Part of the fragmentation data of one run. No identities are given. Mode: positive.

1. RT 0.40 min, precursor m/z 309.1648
Product m/z  rel. int.
-------------------------
127.0727     5
136.0619     100
139.0727     25
151.0728     19
171.0990     4
183.0990     6
268.1042     19

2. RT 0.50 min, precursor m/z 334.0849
Product m/z  rel. int.
-------------------------
158.9739     9
252.0311     6
270.0425     64
288.0530     75
289.0541     5
293.0584     100
294.0624     9
311.0689     26
334.0843     5

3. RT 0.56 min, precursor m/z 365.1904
Product m/z  rel. int.
-------------------------
151.0727     100
153.0883     9
165.0884     10
183.0990     56
195.0991     16
227.1252     10

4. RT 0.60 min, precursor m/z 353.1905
Product m/z  rel. int.
-------------------------
139.0728     100
151.0727     93
153.0885     5
163.0728     7
171.0989     21
183.0990     45
195.0992     7
289.1385     5

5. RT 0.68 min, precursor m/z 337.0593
Product m/z  rel. int.
-------------------------
168.9693     6
184.1699     6
186.9801     9
204.9907     49
223.0013     34
243.0062     8
273.0170     100
274.0198     6
291.0271     16
296.0328     44

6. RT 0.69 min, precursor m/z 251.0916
Product m/z  rel. int.
-------------------------
59.0495      27
81.0699      26
95.0856      23
149.0598     25
152.0703     25
177.0913     45
189.0919     24
191.0704     100
205.0858     60
233.0803     56

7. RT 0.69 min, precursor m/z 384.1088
Product m/z  rel. int.
-------------------------
99.0440      4
139.0724     25
151.0728     37
183.0989     11
202.0384     8
220.0499     16
252.0728     35
257.0446     100
275.0553     68
384.1093     40

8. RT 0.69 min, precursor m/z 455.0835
Product m/z  rel. int.
-------------------------
140.0704     16
204.9908     54
223.0014     36
273.0169     78
291.0272     16
369.0470     14
413.2663     64
414.2695     19
437.0757     32
455.0861     100

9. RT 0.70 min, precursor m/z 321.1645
Product m/z  rel. int.
-------------------------
139.0728     41
151.0728     100
163.1117     4
183.0991     58
257.0448     41
257.0807     9
258.0062     8
275.0554     28
281.0233     22
303.1602     4

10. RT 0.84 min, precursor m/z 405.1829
Product m/z  rel. int.
-------------------------
161.0546     35
173.0548     77
193.0808     10
205.0811     65
249.1080     9
285.0867     5
303.0988     7
343.1461     100
344.1493     8
375.1697     10

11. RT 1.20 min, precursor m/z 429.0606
Product m/z  rel. int.
-------------------------
56.9651      19
184.0283     7
190.0170     4
208.0282     40
226.0388     100
227.0421     5
244.0493     9
252.0180     7
270.0287     5
341.0807     9

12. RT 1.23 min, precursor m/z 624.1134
Product m/z  rel. int.
-------------------------
56.9651      8
208.0282     42
226.0388     100
227.0420     5
244.0493     8
252.0177     6
299.0703     6
341.0808     26
359.0915     10

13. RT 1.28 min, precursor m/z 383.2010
Product m/z  rel. int.
-------------------------
139.0727     61
151.0727     100
153.0886     16
169.0832     29
181.0832     20
183.0990     50
195.0988     27
208.0282     23
226.0388     48
227.0422     23

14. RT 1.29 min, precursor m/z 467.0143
Product m/z  rel. int.
-------------------------
174.0524     39
218.0426     67
245.9827     66
271.9617     100
289.9731     84
294.0063     47
336.0159     69
337.0237     52
363.0039     50
405.0140     34

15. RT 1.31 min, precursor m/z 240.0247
Product m/z  rel. int.
-------------------------
125.0233     4
142.0500     4
153.0910     11
181.0854     6
196.0346     9
198.1126     100
199.1156     18

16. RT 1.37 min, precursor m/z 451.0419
Product m/z  rel. int.
-------------------------
187.9991     25
206.0107     20
230.0101     100
248.0210     43
274.0001     33
292.0109     15
321.0532     30
363.0626     77
364.0664     7
389.0424     13

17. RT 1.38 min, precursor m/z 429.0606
Product m/z  rel. int.
-------------------------
56.9651      19
184.0284     5
208.0282     36
226.0388     100
227.0424     4
244.0495     10
252.0180     6
270.0280     5
341.0807     9

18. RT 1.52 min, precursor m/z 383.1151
Product m/z  rel. int.
-------------------------
139.0729     17
151.0730     29
289.0322     99
290.0353     23
291.0286     19
301.0316     100
302.0345     25
303.0289     21
319.0433     25
337.0728     36

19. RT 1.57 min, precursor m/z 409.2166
Product m/z  rel. int.
-------------------------
74.0966      8
151.0728     100
165.0884     26
183.0995     7
195.0991     43
197.1152     8
227.1250     39

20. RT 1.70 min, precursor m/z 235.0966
Product m/z  rel. int.
-------------------------
161.0961     14
164.0704     11
174.0677     8
175.0753     28
185.0598     13
189.0910     32
191.0703     14
203.9967     21
217.0858     100
235.0951     58

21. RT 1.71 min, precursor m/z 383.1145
Product m/z  rel. int.
-------------------------
151.0726     12
259.0215     17
289.0319     82
290.0350     21
291.0294     14
301.0318     100
302.0348     27
303.0288     17
319.0414     25
337.0517     11

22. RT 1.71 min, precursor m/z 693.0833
Product m/z  rel. int.
-------------------------
357.0379     100
358.0408     25
359.0351     92
360.0378     9

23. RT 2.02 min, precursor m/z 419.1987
Product m/z  rel. int.
-------------------------
161.0547     6
193.0813     4
205.0809     81
237.1071     25
249.1071     100
250.1095     7
419.1995     23

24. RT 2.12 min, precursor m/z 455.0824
Product m/z  rel. int.
-------------------------
121.0284     100
231.0131     9
249.0237     6
259.0090     8
277.0193     12
278.0496     6
351.0333     5
409.0749     7
413.2661     39
414.2688     15

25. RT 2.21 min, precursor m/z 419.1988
Product m/z  rel. int.
-------------------------
161.0545     5
193.0810     5
205.0809     44
237.1072     15
249.1071     100
250.1098     6
419.1991     16

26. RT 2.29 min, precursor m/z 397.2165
Product m/z  rel. int.
-------------------------
139.0729     34
141.0887     20
151.0728     100
153.0884     65
165.0884     80
181.0834     28
183.0991     85
195.0991     99
227.1254     31
333.1642     47

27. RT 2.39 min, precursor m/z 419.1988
Product m/z  rel. int.
-------------------------
161.0547     5
193.0812     4
205.0811     39
237.1073     12
249.1073     100
250.1097     6
419.1994     18

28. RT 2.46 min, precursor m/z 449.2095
Product m/z  rel. int.
-------------------------
161.0549     5
173.0547     28
205.0809     62
217.0804     6
237.1072     22
249.1071     71
387.1725     100
388.1739     11
409.1662     5
419.1986     21

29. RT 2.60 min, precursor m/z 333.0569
Product m/z  rel. int.
-------------------------
151.0728     8
269.0109     100
270.0135     7
270.0427     7
287.0214     32
288.0531     8
289.0684     9
292.0269     32
293.0586     11
333.0580     27

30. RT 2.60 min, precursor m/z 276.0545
Product m/z  rel. int.
-------------------------
163.0729     11
174.0044     21
201.9993     14
231.0652     11
235.0272     8
253.0386     100
257.0814     13
259.0602     13
271.0493     67
276.0548     9

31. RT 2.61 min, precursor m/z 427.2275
Product m/z  rel. int.
-------------------------
139.0729     32
151.0729     71
153.0886     38
165.0884     49
181.0832     20
183.0993     48
195.0991     100
197.0811     62
227.1251     25
253.0388     28

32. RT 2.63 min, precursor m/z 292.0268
Product m/z  rel. int.
-------------------------
130.0653     31
168.9948     7
191.0705     6
219.0654     15
257.0811     22
269.0110     100
270.0139     8
275.0914     8
287.0215     34
292.0271     15

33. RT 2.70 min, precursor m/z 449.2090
Product m/z  rel. int.
-------------------------
161.0547     13
173.0548     10
205.0810     29
217.0810     17
237.1072     8
249.1072     100
279.1177     20
285.0759     9
387.1726     51
419.1989     25

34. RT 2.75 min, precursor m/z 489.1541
Product m/z  rel. int.
-------------------------
236.0596     15
238.0753     20
254.0702     51
264.0537     12
282.0652     100
283.0665     6
300.0756     37
305.0814     10
471.1445     8
489.1549     32

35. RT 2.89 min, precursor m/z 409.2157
Product m/z  rel. int.
-------------------------
151.0728     28
153.0884     16
165.0884     66
183.0992     21
195.0990     100
196.1025     5
227.1251     22

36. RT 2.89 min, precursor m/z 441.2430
Product m/z  rel. int.
-------------------------
151.0727     28
153.0883     41
165.0883     61
181.0833     9
183.0990     43
195.0990     100
196.1028     4
227.1251     25
345.1642     23
409.2166     6

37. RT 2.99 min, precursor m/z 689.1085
Product m/z  rel. int.
-------------------------
213.1233     5
279.0605     50
291.0542     8
305.0392     4
309.0642     5
323.0500     41
367.0399     100
368.0432     10
669.1031     4

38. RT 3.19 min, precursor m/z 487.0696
Product m/z  rel. int.
-------------------------
287.0705     27
305.0809     14
315.0653     100
316.0693     16
333.0758     22
339.0651     12
367.0601     25
385.0706     14
387.0323     8
397.0165     10

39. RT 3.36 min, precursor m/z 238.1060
Product m/z  rel. int.
-------------------------
191.0704     19
192.0739     25
193.0760     100
194.0785     12
198.1126     32
219.0913     9
238.1048     39

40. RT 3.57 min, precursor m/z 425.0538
Product m/z  rel. int.
-------------------------
247.0424     9
272.0683     11
275.0375     100
276.0406     10
277.0167     8
293.0479     7
363.0532     5

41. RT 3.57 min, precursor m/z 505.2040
Product m/z  rel. int.
-------------------------
139.0728     14
151.0728     53
183.1006     27
255.0653     18
267.1706     25
273.0760     100
295.1653     32
411.1410     14
455.1674     17
473.1782     16

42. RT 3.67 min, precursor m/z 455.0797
Product m/z  rel. int.
-------------------------
257.0898     12
287.0704     100
288.0750     18
307.0600     5
315.0652     92
316.0718     46
317.0771     6
333.0757     17
342.1421     7
455.0823     4

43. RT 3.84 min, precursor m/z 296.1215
Product m/z  rel. int.
-------------------------
193.0496     30
203.1067     60
217.0860     34
231.1019     41
241.0859     91
242.0893     27
259.0966     100
260.1002     31
277.1071     58
278.1105     19

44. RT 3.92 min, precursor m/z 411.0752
Product m/z  rel. int.
-------------------------
272.0682     100
273.0746     28
329.2112     5
347.2221     6
365.0598     11

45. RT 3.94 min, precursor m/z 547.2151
Product m/z  rel. int.
-------------------------
151.0728     19
257.0810     26
267.1704     13
285.0758     100
286.0794     8
295.1653     14
329.1021     9
497.1782     11
515.1890     11
529.1140     12

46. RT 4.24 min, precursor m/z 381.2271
Product m/z  rel. int.
-------------------------
71.0493      68
119.0855     53
123.0441     72
145.1013     66
187.0753     58
187.1484     63
216.1017     75
327.1954     76
345.2054     100
363.2183     90

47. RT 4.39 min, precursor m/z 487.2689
Product m/z  rel. int.
-------------------------
81.0700      90
83.0856      72
95.0857      47
109.1014     58
123.1170     97
223.0603     100
247.0604     75
265.0716     48
267.0860     77
469.2595     77

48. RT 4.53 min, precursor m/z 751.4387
Product m/z  rel. int.
-------------------------
247.1670     30
387.2141     100
388.2176     13

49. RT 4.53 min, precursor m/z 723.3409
Product m/z  rel. int.
-------------------------
237.0799     35
255.0904     20
343.1513     14
359.1163     39
377.1272     91
400.1431     16
421.1897     12
445.0704     11
583.2941     40
723.3408     100

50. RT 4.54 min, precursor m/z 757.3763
Product m/z  rel. int.
-------------------------
203.1042     6
343.1512     20
401.1948     5
437.2156     100
438.2186     17

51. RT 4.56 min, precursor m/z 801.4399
Product m/z  rel. int.
-------------------------
247.1669     34
387.2141     100
388.2176     14
434.2073     8
434.7086     4
437.2157     44
438.2187     7

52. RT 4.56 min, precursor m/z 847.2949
Product m/z  rel. int.
-------------------------
171.1492     18
199.1442     24
302.1500     23
312.1706     49
376.0483     15
415.0593     24
415.2337     100
416.2370     22
433.0696     42
434.2072     45

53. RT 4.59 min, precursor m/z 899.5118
Product m/z  rel. int.
-------------------------
437.2158     100
438.2187     15
485.2873     31
486.2909     6

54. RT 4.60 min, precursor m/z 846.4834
Product m/z  rel. int.
-------------------------
171.1493     15
199.1443     18
302.1500     21
312.1706     43
376.0482     13
415.0592     22
415.2336     100
433.0698     43
437.2160     24
439.2310     17

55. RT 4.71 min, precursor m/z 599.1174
Product m/z  rel. int.
-------------------------
243.0655     9
255.0654     7
265.0474     12
273.0759     10
293.0422     24
294.0498     36
580.1566     16
581.1025     62
582.1046     11
599.1125     100

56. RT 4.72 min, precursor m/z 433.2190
Product m/z  rel. int.
-------------------------
314.0483     29
358.0382     100
369.0540     50
376.0486     68
387.0647     20
397.1997     74
415.0594     86
415.2118     33
416.0628     16
433.2205     100

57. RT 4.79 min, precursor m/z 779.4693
Product m/z  rel. int.
-------------------------
247.1670     35
401.2297     100
402.2331     14

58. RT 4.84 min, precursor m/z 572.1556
Product m/z  rel. int.
-------------------------
255.0654     12
259.0420     9
272.0920     47
273.0734     10
283.0603     100
284.0640     9
501.1008     12
526.1504     8
531.2935     15
554.1467     9

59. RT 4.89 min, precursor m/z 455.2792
Product m/z  rel. int.
-------------------------
81.0699      19
95.0856      17
107.0856     19
109.1013     19
121.1012     16
123.1168     15
173.0961     15
189.0911     17
437.2698     30
455.2842     100

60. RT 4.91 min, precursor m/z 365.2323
Product m/z  rel. int.
-------------------------
107.0856     37
109.1012     61
187.1483     39
189.1639     42
221.1170     40
306.0291     59
329.2110     100
333.0154     48
347.2212     99
365.2349     74

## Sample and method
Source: Alternaria
Instrument: Q Exactive
Extract: ethyl acetate
Time: 3 weeks
Method: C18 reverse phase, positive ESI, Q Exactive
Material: fungal culture extract
Dataset: Chemical and Genetic Fungal Diversity
Tags: LCMS, ALTERNARIA
MassIVE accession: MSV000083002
